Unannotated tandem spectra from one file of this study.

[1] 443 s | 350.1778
m/z;Relative
72.937;4
305.120;7
307.135;21
309.151;91
325.146;5
327.162;100
350.178;16

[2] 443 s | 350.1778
m/z;Relative
307.136;21
309.151;90
327.162;100
350.178;17

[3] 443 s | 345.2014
m/z;Relative
90.977;99
140.068;17
158.964;15
215.984;6
217.980;4
226.952;26
237.221;71
238.225;13
255.232;100
256.235;17
323.219;73
324.223;13
345.201;32

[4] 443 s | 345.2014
m/z;Relative
217.081;83
231.097;72
299.196;5
345.202;100

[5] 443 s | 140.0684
m/z;Relative
57.935;18
74.096;52
116.972;100
140.068;83

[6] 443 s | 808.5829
m/z;Relative
67.054;4
69.070;5
71.073;2
81.070;4
83.086;4
86.096;21
95.086;4
97.101;2
121.101;2
146.982;35
603.535;5
625.517;26
749.510;27
808.583;100

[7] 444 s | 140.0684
m/z;Relative
57.935;17
74.097;54
116.972;100
140.068;83

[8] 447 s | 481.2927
m/z;Relative
355.225;12
481.293;100

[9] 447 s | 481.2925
m/z;Relative
481.293;100

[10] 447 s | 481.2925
m/z;Relative
355.224;11
481.293;100

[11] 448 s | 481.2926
m/z;Relative
355.224;12
481.293;100

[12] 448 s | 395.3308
m/z;Relative
57.070;12
69.070;60
81.070;5
83.086;19
125.133;19
199.148;4
211.148;6
251.179;11
253.195;7
269.190;9
271.206;5
293.227;7
311.237;15
377.320;20
395.331;100

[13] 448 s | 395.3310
m/z;Relative
57.070;11
69.070;58
81.070;4
83.086;20
125.133;18
199.148;5
211.148;6
213.164;4
251.180;12
253.195;6
269.191;8
271.206;5
293.226;7
307.242;4
311.237;14
377.320;19
395.331;100

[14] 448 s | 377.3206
m/z;Relative
376.319;4
377.321;100

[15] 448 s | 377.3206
m/z;Relative
69.070;8
81.070;2
83.086;2
107.086;2
149.133;2
157.102;16
159.117;11
171.117;3
253.195;2
377.321;100

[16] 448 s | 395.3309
m/z;Relative
57.070;11
69.070;59
81.070;5
83.086;19
125.133;18
211.148;6
251.180;12
253.195;7
269.191;9
271.206;5
293.227;7
311.237;15
377.320;20
395.331;100

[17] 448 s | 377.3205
m/z;Relative
69.070;8
83.086;2
149.133;2
157.101;16
159.117;11
171.117;3
377.321;100

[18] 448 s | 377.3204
m/z;Relative
69.070;8
81.070;2
83.086;2
93.070;2
107.086;2
149.133;2
157.101;16
159.117;11
171.117;2
251.179;2
253.195;2
377.320;100

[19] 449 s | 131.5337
m/z;Relative
88.076;4
90.977;4
101.071;7
102.034;36
107.967;5
109.023;6
110.020;100
111.020;86
112.018;34
113.017;5
113.964;7
116.107;3
118.086;3
125.986;3

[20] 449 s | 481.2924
m/z;Relative
102.034;34
110.020;100
111.020;87
112.018;35
113.964;9
139.988;26
141.983;10
154.990;31
156.991;8
167.013;9
182.985;16
205.017;8
207.018;7
223.988;7
365.266;8
377.320;19
395.331;16
481.292;53

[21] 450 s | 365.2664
m/z;Relative
365.267;100

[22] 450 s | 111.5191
m/z;Relative
88.004;100
89.002;87
97.010;57
98.007;51

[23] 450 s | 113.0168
m/z;Relative
113.108;100

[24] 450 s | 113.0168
m/z;Relative
113.107;100

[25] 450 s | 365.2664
m/z;Relative
305.245;3
365.266;100

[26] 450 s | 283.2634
m/z;Relative
57.070;53
71.086;49
231.900;58
241.884;69
247.242;67
259.895;100
265.253;53

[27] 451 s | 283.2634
m/z;Relative
57.070;34
71.086;35
231.900;61
236.879;35
241.884;69
247.242;47
259.895;100
265.253;39

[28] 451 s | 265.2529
m/z;Relative
69.070;17
81.070;17
83.086;17
95.086;17
97.101;16
135.117;14
247.242;28
265.253;100

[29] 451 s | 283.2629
m/z;Relative
57.070;36
71.086;38
231.900;56
236.878;32
241.884;67
247.242;49
259.895;100
265.253;42

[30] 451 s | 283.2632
m/z;Relative
57.070;38
71.086;38
231.900;51
241.884;69
247.242;49
259.895;100
265.253;47

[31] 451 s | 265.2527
m/z;Relative
247.242;31
265.253;100

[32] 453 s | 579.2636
m/z;Relative
399.148;100
443.139;15
579.264;66

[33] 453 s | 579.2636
m/z;Relative
399.148;100
443.138;8
579.263;64

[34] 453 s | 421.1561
m/z;Relative
115.054;9
133.065;8
147.081;66
157.101;11
193.102;15
219.057;8
257.073;82
283.052;11
359.156;16
377.167;100
403.146;54
421.156;11

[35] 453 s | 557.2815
m/z;Relative
147.081;29
193.101;13
257.073;50
359.156;12
377.167;100
403.146;27
421.156;79

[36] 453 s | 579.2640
m/z;Relative
399.149;100
443.139;16
579.264;65

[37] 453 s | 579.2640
m/z;Relative
399.149;100
443.139;8
579.264;64

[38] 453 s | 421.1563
m/z;Relative
115.054;10
133.065;8
147.081;66
157.101;12
193.101;14
219.057;9
257.073;82
283.052;11
359.156;17
377.167;100
403.146;51
421.156;12

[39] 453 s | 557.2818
m/z;Relative
81.070;9
147.081;29
193.102;16
257.073;50
359.156;12
377.167;100
403.146;29
421.157;83

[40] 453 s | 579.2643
m/z;Relative
377.167;2
421.157;9
422.160;3
557.282;14
558.285;5
559.289;1
579.264;100

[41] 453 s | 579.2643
m/z;Relative
399.149;100
443.139;18
579.264;70

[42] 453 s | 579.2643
m/z;Relative
399.149;100
443.139;8
579.264;61

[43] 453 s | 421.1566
m/z;Relative
115.054;9
133.065;8
147.081;64
157.102;11
193.102;14
219.057;8
257.073;76
283.052;10
359.156;16
377.167;100
403.146;49
421.157;12

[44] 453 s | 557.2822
m/z;Relative
147.081;29
193.102;13
257.073;51
359.157;11
377.167;100
403.146;27
421.157;84

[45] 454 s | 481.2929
m/z;Relative
355.225;8
481.293;100

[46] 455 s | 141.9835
m/z;Relative
56.943;42
72.937;100
90.948;48
113.964;92
118.968;60
131.974;36

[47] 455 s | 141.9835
m/z;Relative
56.942;41
72.937;100
90.948;49
113.964;89
118.967;90
131.974;36

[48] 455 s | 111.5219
m/z;Relative
88.076;5
90.977;3
101.071;9
102.034;23
107.967;5
109.023;7
110.020;100

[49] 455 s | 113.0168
m/z;Relative
88.076;5
90.977;3
101.071;8
102.034;24
107.967;5
109.023;7
110.020;100
111.020;87
113.017;5

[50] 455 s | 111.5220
m/z;Relative
88.004;100
89.002;93
97.010;63
98.007;57

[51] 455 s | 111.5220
m/z;Relative
88.004;100
89.002;89
97.010;61
98.007;51

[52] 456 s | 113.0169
m/z;Relative
88.076;5
90.977;3
101.071;8
102.034;21
107.967;5
109.023;6
110.020;100
111.020;85
113.017;5

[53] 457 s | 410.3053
m/z;Relative
69.070;3
81.070;7
95.086;5
109.101;4
123.117;3
149.133;3
150.055;96
190.086;9
274.180;3
328.227;3
392.295;3
410.306;100

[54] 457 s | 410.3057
m/z;Relative
410.306;100

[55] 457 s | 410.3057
m/z;Relative
81.070;7
95.086;5
109.101;4
149.133;4
150.055;96
190.087;8
410.306;100

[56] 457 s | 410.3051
m/z;Relative
69.070;3
81.070;8
95.086;5
109.101;4
149.133;4
150.055;99
190.086;9
410.305;100

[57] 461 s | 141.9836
m/z;Relative
88.076;5
90.977;3
101.071;9
102.034;16
102.091;2
107.967;5
109.023;7
110.020;100
111.020;89
112.018;34
113.017;5
113.964;6
116.107;3
118.086;3
138.996;4
139.988;29
141.984;11

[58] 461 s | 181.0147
m/z;Relative
111.968;22
116.972;100
139.988;52
148.962;22

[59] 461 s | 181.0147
m/z;Relative
111.968;31
116.972;100
139.988;51

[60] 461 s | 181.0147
m/z;Relative
111.968;23
116.972;100
139.988;53
